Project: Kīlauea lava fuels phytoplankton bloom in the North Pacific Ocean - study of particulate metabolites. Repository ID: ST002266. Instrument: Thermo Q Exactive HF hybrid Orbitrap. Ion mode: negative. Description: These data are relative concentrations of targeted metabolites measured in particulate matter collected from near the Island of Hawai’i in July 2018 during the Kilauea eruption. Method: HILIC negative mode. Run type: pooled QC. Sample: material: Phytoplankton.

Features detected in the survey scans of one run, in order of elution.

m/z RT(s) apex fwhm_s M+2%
132.8669 280 6.8e4 8 -
61.0169 281 1.5e5 22 -
473.2834 281 1.2e5 26 -
61.0040 281 1.0e5 22 -
222.9695 281 8.0e4 7 -
60.9668 283 1.6e5 14 -
74.9896 285 1.1e5 10 -
61.0087 285 1.0e5 12 -
273.8835 285 8.1e4 10 -
98.0236 286 5.7e4 5 -
93.0002 287 3.0e5 14 -
232.9246 287 2.1e5 58 -
194.0755 287 1.0e5 45 -
84.0079 287 9.4e4 194 -
174.9541 288 1.2e5 61 -
238.1087 289 7.6e4 11 -
212.8726 289 6.6e4 20 -
61.0088 290 1.1e5 8 -
227.7217 290 9.0e4 5 -
194.9395 290 8.7e4 51 -
325.1847 290 7.2e4 19 -
61.0270 291 1.8e5 12 -
192.9109 291 1.4e5 47 -
206.0463 291 9.2e4 24 -
222.9697 291 8.7e4 8 -
239.1067 291 6.3e4 8 -
61.0360 292 1.3e5 12 -
196.9029 292 1.0e5 17 -
227.7164 293 1.2e5 34 -
256.0861 293 1.0e5 128 -
156.9433 293 9.4e4 56 -
132.9833 293 6.9e4 12 -
292.8918 294 1.3e5 36 -
98.0236 294 7.8e4 8 -
310.9025 295 1.3e5 34 -
411.0900 295 1.1e5 26 -
311.1690 295 8.9e4 48 -
87.0076 295 5.9e4 8 -
265.1482 296 1.1e5 71 -
366.0356 296 1.0e5 39 -
164.0346 296 1.0e5 56 -
148.1122 296 7.1e4 13 -
203.8685 296 7.1e4 15 -
357.0622 297 8.3e4 7 -
136.9358 297 5.8e4 6 -
60.9566 298 2.0e5 44 -
138.0187 298 1.2e5 55 -
61.0363 299 1.0e5 7 -
129.0911 299 8.7e4 13 -
105.9348 299 7.6e4 15 -
208.9342 300 1.9e5 40 -
155.9461 300 1.3e5 43 -
346.8720 300 7.1e4 34 -
60.9742 301 1.0e5 23 -
61.0037 302 1.1e5 12 -
89.0232 303 1.1e5 93 -
61.0268 304 1.9e5 32 -
348.8699 305 7.1e4 14 -
61.0095 306 1.2e5 19 -
72.9919 306 1.2e5 59 -
318.7376 307 2.0e5 8 -
226.8009 307 1.3e5 8 -
235.1213 307 1.2e5 36 -
212.8726 307 8.3e4 31 -
211.0624 307 6.5e4 17 -
217.8356 309 1.5e5 8 -
212.9373 309 1.3e5 7 -
300.8705 309 1.0e5 8 -
224.8033 310 1.5e5 10 -
227.7192 310 1.3e5 7 -
61.0172 311 1.4e5 11 -
211.2815 311 8.9e4 7 -
206.0464 311 5.2e4 9 -
129.0548 311 4.5e4 7 -
60.9669 312 1.3e5 11 -
109.0396 313 2.7e5 10 -
92.0242 313 8.6e4 12 -
146.9650 314 2.5e5 11 -
117.0182 314 7.1e4 8 -
273.0765 315 1.5e5 11 -
313.9314 315 1.4e5 23 -
209.9488 315 9.6e4 7 -
61.0272 316 2.0e5 31 -
63.9913 316 1.5e5 15 -
112.9981 316 6.6e4 19 -
148.1123 316 6.1e4 33 -
61.0095 317 8.2e4 6 -
338.9097 318 9.8e4 33 -
61.0034 319 1.6e5 14 -
60.9794 319 1.3e5 12 -
280.2648 319 1.3e5 37 -
281.2489 319 8.8e4 21 -
60.9570 320 1.8e5 8 -
311.1689 320 8.9e4 7 -
152.0379 320 8.5e4 12 -
428.8372 320 8.3e4 9 -
115.0390 321 6.6e4 14 -
227.7203 322 1.1e5 9 -
239.1131 325 6.0e4 40 -
325.1846 325 5.7e4 8 -
